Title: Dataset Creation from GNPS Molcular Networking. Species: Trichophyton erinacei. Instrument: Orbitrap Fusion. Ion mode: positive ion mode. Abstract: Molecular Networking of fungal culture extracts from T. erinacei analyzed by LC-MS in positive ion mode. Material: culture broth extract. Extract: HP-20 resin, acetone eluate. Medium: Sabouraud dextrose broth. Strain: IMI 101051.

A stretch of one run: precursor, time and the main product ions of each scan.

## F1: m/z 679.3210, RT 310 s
mz 661.3010 abund 999
mz 651.3571 abund 491
mz 509.2220 abund 351
mz 662.3290 abund 227
mz 652.3361 abund 181
mz 566.2311 abund 114
mz 510.2491 abund 76
mz 548.1921 abund 70
mz 608.3370 abund 57
mz 481.1941 abund 50
mz 438.1351 abund 50
mz 582.2761 abund 43
mz 455.2321 abund 32

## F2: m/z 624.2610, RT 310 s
mz 339.1280 abund 999
mz 527.1610 abund 671
mz 311.1940 abund 457
mz 286.1170 abund 418
mz 509.2381 abund 298
mz 340.0710 abund 240
mz 606.2180 abund 148
mz 268.1771 abund 147
mz 452.2490 abund 92
mz 412.1790 abund 86
mz 528.3060 abund 79
mz 312.1180 abund 71
mz 287.1891 abund 66
mz 242.2001 abund 64

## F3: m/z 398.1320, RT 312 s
mz 381.1451 abund 999
mz 339.1380 abund 444
mz 380.1581 abund 299
mz 356.1400 abund 203
mz 382.0861 abund 164
mz 353.0901 abund 164
mz 338.1460 abund 132
mz 379.1261 abund 129
mz 354.1561 abund 97
mz 351.0651 abund 81
mz 284.1051 abund 79
mz 337.1020 abund 78
mz 370.2490 abund 70
mz 340.0401 abund 69

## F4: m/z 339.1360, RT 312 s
mz 311.1801 abund 999
mz 198.0551 abund 857
mz 295.1081 abund 205
mz 310.1291 abund 179
mz 226.0711 abund 116
mz 215.0811 abund 116
mz 198.9481 abund 99
mz 311.9841 abund 89
mz 241.0550 abund 74
mz 243.0361 abund 62
mz 296.1200 abund 61
mz 242.0901 abund 53
mz 267.0741 abund 50

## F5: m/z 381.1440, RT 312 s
mz 339.1051 abund 999
mz 340.0641 abund 215
mz 353.1230 abund 188
mz 338.1371 abund 147
mz 284.1490 abund 141
mz 335.1730 abund 117
mz 241.1051 abund 82
mz 363.1620 abund 65
mz 354.1021 abund 42
mz 243.0511 abund 42
mz 285.0860 abund 33
mz 336.0721 abund 31
mz 362.1270 abund 30

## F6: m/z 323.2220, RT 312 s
mz 277.1691 abund 999
mz 210.1331 abund 526
mz 164.1001 abund 400
mz 278.2160 abund 329
mz 211.1781 abund 61
mz 165.1040 abund 53
mz 135.0610 abund 41
mz 305.2350 abund 37

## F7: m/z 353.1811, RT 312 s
mz 305.1671 abund 999
mz 335.1821 abund 684
mz 323.2320 abund 575
mz 336.2071 abund 323
mz 306.1851 abund 289
mz 325.1571 abund 284
mz 334.1671 abund 271
mz 307.1790 abund 210
mz 308.1291 abund 165
mz 324.0521 abund 145
mz 196.1711 abund 93
mz 289.2130 abund 90
mz 326.1201 abund 78
mz 255.1581 abund 73

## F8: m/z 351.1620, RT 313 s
mz 333.1521 abund 999
mz 334.1240 abund 824
mz 291.1721 abund 478
mz 323.1250 abund 460
mz 306.0900 abund 362
mz 305.2431 abund 309
mz 266.0451 abund 233
mz 324.1680 abund 199
mz 322.2101 abund 183
mz 321.1741 abund 174
mz 287.0721 abund 142
mz 335.1001 abund 142
mz 307.1991 abund 127
mz 280.0500 abund 126

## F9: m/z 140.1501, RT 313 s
mz 84.0841 abund 999
mz 122.0651 abund 882
mz 112.0941 abund 187
mz 123.0681 abund 111
mz 96.0550 abund 82
mz 95.0701 abund 64
mz 98.0211 abund 55
mz 96.9430 abund 52
mz 93.1110 abund 34

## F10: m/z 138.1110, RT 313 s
mz 110.0811 abund 999
mz 69.9511 abund 663
mz 120.0541 abund 463
mz 95.9790 abund 298
mz 111.0180 abund 158
mz 95.0901 abund 116
mz 82.0050 abund 105
mz 82.9850 abund 78
mz 126.9530 abund 67
mz 96.8940 abund 65
mz 121.1120 abund 52
mz 68.9480 abund 48
mz 99.0780 abund 41

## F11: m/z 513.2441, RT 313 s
mz 495.2671 abund 999
mz 485.2381 abund 611
mz 396.1771 abund 448
mz 467.2141 abund 195
mz 400.1591 abund 143
mz 382.2461 abund 123
mz 468.2841 abund 99
mz 286.1270 abund 98
mz 341.0861 abund 93
mz 283.2440 abund 89
mz 486.3021 abund 79
mz 496.2141 abund 68
mz 313.1651 abund 54
mz 397.2161 abund 48

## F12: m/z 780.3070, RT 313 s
mz 762.3051 abund 999
mz 761.2751 abund 649
mz 763.2770 abund 500
mz 744.2520 abund 337
mz 743.2850 abund 330
mz 665.2850 abund 300
mz 714.3320 abund 209
mz 745.3201 abund 201
mz 770.5630 abund 166
mz 666.3671 abund 155
mz 764.1851 abund 137
mz 727.1960 abund 122
mz 664.2971 abund 116
mz 735.4700 abund 114

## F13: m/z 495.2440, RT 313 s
mz 467.2010 abund 999
mz 393.2041 abund 830
mz 382.1180 abund 665
mz 452.1990 abund 470
mz 477.1941 abund 289
mz 421.3241 abund 288
mz 478.1371 abund 265
mz 394.1060 abund 242
mz 468.0701 abund 190
mz 396.1440 abund 182
mz 450.1700 abund 135
mz 453.3061 abund 121
mz 375.1821 abund 112
mz 479.2380 abund 104

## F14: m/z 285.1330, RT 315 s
mz 195.1071 abund 999
mz 207.1061 abund 186
mz 196.1000 abund 172
mz 267.1100 abund 159
mz 225.1270 abund 137
mz 249.1141 abund 44
mz 268.0720 abund 42
mz 208.0780 abund 39
mz 224.1311 abund 34
mz 255.1041 abund 33

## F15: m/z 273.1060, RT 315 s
mz 255.0391 abund 999
mz 256.0480 abund 203
mz 237.1641 abund 185
mz 264.2530 abund 115
mz 243.0520 abund 82
mz 217.1690 abund 72
mz 220.1960 abund 64
mz 173.1300 abund 63
mz 228.1660 abund 61
mz 216.1390 abund 61
mz 158.1021 abund 55
mz 267.1070 abund 50
mz 144.0271 abund 50
mz 238.2250 abund 49

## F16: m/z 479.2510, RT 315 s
mz 451.2440 abund 999
mz 461.2551 abund 741
mz 337.1011 abund 243
mz 452.2841 abund 223
mz 380.0861 abund 222
mz 462.2111 abund 168
mz 392.1641 abund 142
mz 434.2101 abund 140
mz 283.1711 abund 136
mz 408.2220 abund 96
mz 382.1880 abund 86
mz 254.0981 abund 84
mz 338.0981 abund 71
mz 311.0741 abund 69

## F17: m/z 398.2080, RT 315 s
mz 283.1381 abund 999
mz 226.1831 abund 157
mz 255.1411 abund 117
mz 284.0310 abund 104
mz 380.2071 abund 78
mz 173.0761 abund 47
mz 212.1911 abund 36
mz 244.2441 abund 34

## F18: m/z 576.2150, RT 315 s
mz 558.2581 abund 999
mz 559.2370 abund 889
mz 557.2261 abund 863
mz 507.2151 abund 568
mz 540.2040 abund 501
mz 541.1801 abund 330
mz 539.2220 abund 298
mz 532.3090 abund 238
mz 566.3810 abund 235
mz 510.2150 abund 224
mz 511.2100 abund 224
mz 460.1480 abund 214
mz 529.2581 abund 209
mz 509.0731 abund 197

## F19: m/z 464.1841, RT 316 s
mz 446.1501 abund 999
mz 445.2661 abund 550
mz 447.2120 abund 514
mz 428.1631 abund 395
mz 398.1901 abund 271
mz 435.1950 abund 245
mz 436.1931 abund 225
mz 417.2531 abund 209
mz 437.2101 abund 193
mz 419.2081 abund 192
mz 394.2231 abund 137
mz 397.2601 abund 133
mz 427.1801 abund 129
mz 349.1691 abund 121

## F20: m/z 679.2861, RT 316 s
mz 661.2731 abund 999
mz 651.3170 abund 620
mz 662.2891 abund 317
mz 509.2411 abund 293
mz 652.3730 abund 252
mz 566.1860 abund 119
mz 438.1261 abund 115
mz 510.1770 abund 84
mz 548.4620 abund 73
mz 582.0051 abund 62
mz 482.1981 abund 41
mz 491.1320 abund 40
mz 653.4901 abund 35
mz 495.2701 abund 34

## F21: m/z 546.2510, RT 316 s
mz 528.2541 abund 999
mz 529.2231 abund 964
mz 527.2531 abund 642
mz 509.1910 abund 308
mz 511.1611 abund 305
mz 519.1501 abund 282
mz 501.1951 abund 225
mz 483.2711 abund 219
mz 518.1411 abund 175
mz 432.2111 abund 167
mz 512.4371 abund 167
mz 502.3051 abund 156
mz 537.2001 abund 150
mz 493.1291 abund 135

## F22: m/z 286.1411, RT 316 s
mz 171.0521 abund 999
mz 116.0961 abund 975
mz 188.9790 abund 406
mz 173.1721 abund 356
mz 143.0581 abund 223
mz 171.9981 abund 171
mz 86.0481 abund 67
mz 204.0431 abund 32
mz 212.0331 abund 31

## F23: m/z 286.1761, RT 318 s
mz 171.1171 abund 999
mz 116.0941 abund 771
mz 173.0821 abund 290
mz 143.1290 abund 178
mz 189.0761 abund 87
mz 171.9821 abund 78
mz 268.3201 abund 35

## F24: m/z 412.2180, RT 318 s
mz 384.1811 abund 999
mz 299.1890 abund 185
mz 188.1421 abund 161
mz 385.2021 abund 145
mz 394.2740 abund 87
mz 284.1801 abund 76
mz 256.0421 abund 34

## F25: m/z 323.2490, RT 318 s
mz 277.2261 abund 999
mz 210.1391 abund 551
mz 164.1271 abund 519
mz 278.2021 abund 253
mz 165.0741 abund 82
mz 305.2261 abund 42
mz 211.1131 abund 36

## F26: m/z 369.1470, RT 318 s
mz 254.1411 abund 999
mz 351.1560 abund 682
mz 303.0861 abund 634
mz 333.1150 abund 531
mz 323.1040 abund 408
mz 352.1381 abund 343
mz 225.1091 abund 226
mz 255.0841 abund 224
mz 321.2701 abund 184
mz 341.1680 abund 131
mz 304.0420 abund 122
mz 342.1861 abund 122
mz 324.1291 abund 116
mz 334.0800 abund 98

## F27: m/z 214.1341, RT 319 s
mz 81.0141 abund 999
mz 186.0871 abund 725
mz 172.0701 abund 304
mz 171.1080 abund 120
mz 185.1521 abund 111
mz 187.1010 abund 111
mz 197.0550 abund 76
mz 133.0220 abund 76
mz 168.2001 abund 75
mz 158.0161 abund 65
mz 196.1320 abund 58
mz 169.0780 abund 51
mz 81.9631 abund 45
mz 170.0281 abund 45

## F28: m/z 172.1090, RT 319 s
mz 144.0651 abund 999
mz 130.1001 abund 987
mz 145.0101 abund 151
mz 143.0820 abund 56
mz 158.0351 abund 54
mz 154.0571 abund 44
mz 131.0961 abund 39

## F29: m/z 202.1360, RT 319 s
mz 174.1101 abund 999
mz 173.1441 abund 404
mz 159.9691 abund 310
mz 95.0481 abund 277
mz 184.0340 abund 208
mz 175.0651 abund 156
mz 123.0841 abund 146
mz 106.9621 abund 123
mz 156.1230 abund 110
mz 146.0560 abund 103
mz 158.0701 abund 100
mz 132.1391 abund 98
mz 119.9530 abund 73
mz 80.0431 abund 60

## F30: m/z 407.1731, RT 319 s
mz 389.2021 abund 999
mz 388.1851 abund 115
mz 263.1260 abund 100
mz 390.2341 abund 91
mz 371.1551 abund 50
mz 341.1451 abund 39
mz 378.1960 abund 30

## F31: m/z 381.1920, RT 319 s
mz 244.1140 abund 999
mz 363.1460 abund 339
mz 353.0590 abund 245
mz 228.1331 abund 243
mz 336.0911 abund 187
mz 362.2581 abund 160
mz 215.9761 abund 155
mz 364.0390 abund 146
mz 246.0420 abund 120
mz 335.0460 abund 101
mz 336.9810 abund 85
mz 352.2941 abund 85
mz 265.0040 abund 84
mz 209.1991 abund 80

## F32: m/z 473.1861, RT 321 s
mz 455.1980 abund 999
mz 407.1180 abund 753
mz 456.1740 abund 175
mz 329.1171 abund 166
mz 408.1141 abund 160
mz 437.1551 abund 86
mz 454.4571 abund 73

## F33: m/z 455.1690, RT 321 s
mz 407.1721 abund 999
mz 437.1660 abund 257
mz 408.1170 abund 103
mz 438.1161 abund 66
mz 331.0441 abund 38

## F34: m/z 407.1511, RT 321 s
mz 361.1561 abund 999
mz 244.0831 abund 777
mz 214.0951 abund 692
mz 260.0581 abund 280
mz 362.1060 abund 269
mz 187.0891 abund 232
mz 206.0531 abund 173
mz 245.1120 abund 145
mz 215.0581 abund 106
mz 198.0720 abund 105
mz 284.2120 abund 85
mz 191.1341 abund 79
mz 159.0811 abund 70
mz 169.0480 abund 70

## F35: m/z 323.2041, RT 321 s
mz 277.2151 abund 999
mz 210.1141 abund 497
mz 164.1441 abund 433
mz 278.1380 abund 233
mz 165.0950 abund 62
mz 306.1790 abund 49
mz 305.1610 abund 42
mz 211.1031 abund 41

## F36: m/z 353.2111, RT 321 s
mz 305.1920 abund 999
mz 335.1541 abund 857
mz 336.1830 abund 830
mz 323.2241 abund 780
mz 334.1151 abund 688
mz 306.1601 abund 624
mz 307.1790 abund 622
mz 325.1691 abund 543
mz 324.1160 abund 508
mz 308.1701 abund 359
mz 326.1671 abund 322
mz 310.1630 abund 187
mz 309.1490 abund 185
mz 263.1790 abund 167

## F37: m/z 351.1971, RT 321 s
mz 333.1080 abund 999
mz 334.1121 abund 798
mz 323.1701 abund 552
mz 306.2440 abund 367
mz 305.1731 abund 314
mz 236.0241 abund 208
mz 266.1151 abund 187
mz 324.0821 abund 186
mz 321.1190 abund 183
mz 308.1000 abund 175
mz 303.1731 abund 160
mz 304.0731 abund 127
mz 315.0601 abund 113
mz 237.1251 abund 105

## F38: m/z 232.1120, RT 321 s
mz 214.0511 abund 999
mz 172.1221 abund 680
mz 173.1141 abund 602
mz 186.1351 abund 420
mz 203.1090 abund 169
mz 215.0841 abund 159
mz 204.0540 abund 126
mz 202.1891 abund 124
mz 174.0471 abund 104
mz 160.0741 abund 95
mz 95.0591 abund 93
mz 130.1171 abund 90
mz 158.0341 abund 83
mz 161.0811 abund 72

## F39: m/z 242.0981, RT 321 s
mz 214.1141 abund 999
mz 213.0771 abund 294
mz 193.1461 abund 274
mz 215.1231 abund 237
mz 211.0860 abund 214
mz 224.1311 abund 187
mz 186.0780 abund 175
mz 196.0941 abund 145
mz 197.0700 abund 131
mz 172.0931 abund 116
mz 212.0361 abund 112
mz 195.1521 abund 111
mz 225.1191 abund 106
mz 199.0351 abund 106

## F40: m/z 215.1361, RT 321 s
mz 169.1001 abund 999
mz 187.0631 abund 700
mz 120.1211 abund 518
mz 186.0691 abund 411
mz 158.0751 abund 207
mz 170.0261 abund 163
mz 168.0061 abund 141
mz 197.0541 abund 129
mz 188.0961 abund 117
mz 172.0300 abund 113
mz 196.0951 abund 106
mz 86.1070 abund 99
mz 81.0531 abund 96
mz 157.1571 abund 88

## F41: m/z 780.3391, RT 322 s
mz 608.2731 abund 999
mz 610.3281 abund 849
mz 665.3000 abund 352
mz 609.2410 abund 268
mz 611.2841 abund 254
mz 647.2911 abund 206
mz 580.3000 abund 192
mz 509.2090 abund 184
mz 438.1830 abund 135
mz 666.3240 abund 133
mz 648.2600 abund 80
mz 513.1931 abund 59
mz 510.1560 abund 58
mz 762.2651 abund 53

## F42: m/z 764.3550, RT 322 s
mz 746.3541 abund 999
mz 736.4020 abund 791
mz 608.2551 abund 776
mz 594.2961 abund 742
mz 665.3030 abund 390
mz 509.2241 abund 361
mz 609.1921 abund 223
mz 737.3461 abund 213
mz 747.3500 abund 205
mz 438.1291 abund 173
mz 595.2960 abund 169
mz 510.1561 abund 135
mz 745.3221 abund 126
mz 566.2601 abund 122

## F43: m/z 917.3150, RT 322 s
mz 898.3651 abund 999
mz 880.2671 abund 772
mz 899.2841 abund 748
mz 900.3781 abund 676
mz 881.2411 abund 521
mz 882.2491 abund 306
mz 862.0480 abund 214
mz 861.4141 abund 208
mz 383.2010 abund 199
mz 850.3311 abund 168
mz 886.1381 abund 152
mz 873.2960 abund 148
mz 855.4131 abund 142
mz 746.1800 abund 138

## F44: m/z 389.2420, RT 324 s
mz 371.2380 abund 999
mz 323.2090 abund 815
mz 245.1851 abund 125
mz 372.2180 abund 98
mz 324.1400 abund 94
mz 353.2371 abund 91
mz 370.3381 abund 35
mz 341.1241 abund 32

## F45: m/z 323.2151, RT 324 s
mz 277.1800 abund 999
mz 210.1681 abund 774
mz 164.1321 abund 720
mz 278.2000 abund 208
mz 165.1591 abund 106
mz 211.1460 abund 75
mz 96.0590 abund 47

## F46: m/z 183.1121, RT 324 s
mz 155.1361 abund 999
mz 138.1001 abund 724
mz 70.0281 abund 162
mz 166.0400 abund 97
mz 140.1051 abund 77
mz 127.0640 abund 67
mz 139.1791 abund 66
mz 86.0781 abund 53
mz 155.9951 abund 34

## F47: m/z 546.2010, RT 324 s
mz 528.1431 abund 999
mz 529.1730 abund 553
mz 527.2160 abund 471
mz 510.1960 abund 411
mz 536.8470 abund 282
mz 499.0131 abund 156
mz 512.8760 abund 151
mz 537.7881 abund 149
mz 479.2420 abund 149
mz 509.1500 abund 145
mz 335.2210 abund 142
mz 473.0321 abund 135
mz 518.2140 abund 134
mz 517.2521 abund 128

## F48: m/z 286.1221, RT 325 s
mz 171.1351 abund 999
mz 116.0890 abund 706
mz 189.0410 abund 459
mz 173.1100 abund 293
mz 143.0531 abund 187
mz 172.1311 abund 112
mz 127.1321 abund 85
mz 268.1040 abund 51
mz 117.1080 abund 43
mz 211.1440 abund 42

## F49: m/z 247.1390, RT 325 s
mz 229.0860 abund 999
mz 230.0801 abund 448
mz 144.0671 abund 292
mz 202.0951 abund 129
mz 219.0830 abund 83
mz 201.1691 abund 55
mz 144.9831 abund 31

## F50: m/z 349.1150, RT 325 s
mz 331.1161 abund 999
mz 330.1981 abund 409
mz 332.1671 abund 404
mz 229.0940 abund 318
mz 202.1350 abund 258
mz 321.1380 abund 191
mz 301.0741 abund 187
mz 320.2110 abund 174
mz 230.0500 abund 156
mz 303.1141 abund 143
mz 304.1490 abund 123
mz 276.1760 abund 117
mz 258.1471 abund 93
mz 302.2391 abund 92

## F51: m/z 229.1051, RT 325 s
mz 183.1061 abund 999
mz 156.0921 abund 840
mz 168.1011 abund 417
mz 185.1591 abund 216
mz 184.1471 abund 155
mz 170.1051 abund 147
mz 201.1780 abund 86
mz 157.1211 abund 68
mz 212.1670 abund 57
mz 144.1101 abund 42
mz 202.0631 abund 41
mz 169.1421 abund 36

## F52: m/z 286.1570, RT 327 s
mz 211.1411 abund 999
mz 183.2011 abund 375
mz 212.0220 abund 112
mz 189.0480 abund 52
mz 184.1920 abund 37

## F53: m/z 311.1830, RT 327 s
mz 226.1041 abund 999
mz 183.1631 abund 866
mz 115.0701 abund 190
mz 197.0851 abund 144
mz 294.1741 abund 83
mz 226.9131 abund 44
mz 183.9900 abund 34

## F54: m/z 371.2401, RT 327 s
mz 323.1790 abund 999
mz 353.1950 abund 698
mz 354.1190 abund 159
mz 342.1971 abund 109
mz 335.2131 abund 54
mz 343.2671 abund 54
mz 325.1201 abund 52
mz 324.2021 abund 39
mz 352.2910 abund 34

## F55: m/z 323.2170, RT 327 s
mz 210.1521 abund 999
mz 164.1001 abund 903
mz 277.1790 abund 728
mz 278.1980 abund 193
mz 165.0630 abund 136
mz 211.1421 abund 129
mz 96.0331 abund 77
mz 305.1020 abund 51
mz 141.0951 abund 42

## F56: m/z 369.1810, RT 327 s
mz 342.1821 abund 999
mz 254.1161 abund 896
mz 351.0871 abund 687
mz 352.0741 abund 445
mz 323.1991 abund 369
mz 321.1481 abund 339
mz 333.1360 abund 305
mz 303.1620 abund 288
mz 341.2420 abund 197
mz 297.1111 abund 187
mz 255.1030 abund 151
mz 325.2131 abund 130
mz 324.1830 abund 130
mz 225.1771 abund 123

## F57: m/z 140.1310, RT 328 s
mz 122.1181 abund 999
mz 84.0761 abund 982
mz 112.0941 abund 428
mz 96.0891 abund 120
mz 98.0150 abund 111
mz 86.0481 abund 93
mz 95.1241 abund 63
mz 97.0811 abund 57
mz 123.1241 abund 46
mz 111.0901 abund 44
mz 93.1020 abund 33

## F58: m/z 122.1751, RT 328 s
mz 81.0391 abund 999
mz 94.0881 abund 489
mz 79.9360 abund 473
mz 95.1011 abund 202
mz 105.0110 abund 184
mz 105.9621 abund 105
mz 93.0940 abund 80
mz 90.9690 abund 59
mz 88.8660 abund 51
mz 79.1150 abund 44
mz 116.1450 abund 37

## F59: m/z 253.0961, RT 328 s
mz 225.1421 abund 999
mz 195.0691 abund 461
mz 167.0441 abund 220
mz 237.0551 abund 178
mz 226.1261 abund 155
mz 168.0351 abund 146
mz 224.2101 abund 92
mz 196.0331 abund 92
mz 238.1231 abund 60
mz 163.0630 abund 59
mz 235.1021 abund 56
mz 207.0981 abund 56
mz 251.0291 abund 31

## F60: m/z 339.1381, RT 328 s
mz 311.2080 abund 999
mz 321.1451 abund 993
mz 249.0901 abund 876
mz 211.1071 abund 845
mz 320.1500 abund 733
mz 292.0580 abund 673
mz 322.1001 abund 658
mz 291.1411 abund 599
mz 296.1870 abund 381
mz 309.1530 abund 370
mz 310.2711 abund 350
mz 294.1591 abund 321
mz 293.2670 abund 288
mz 312.2321 abund 247
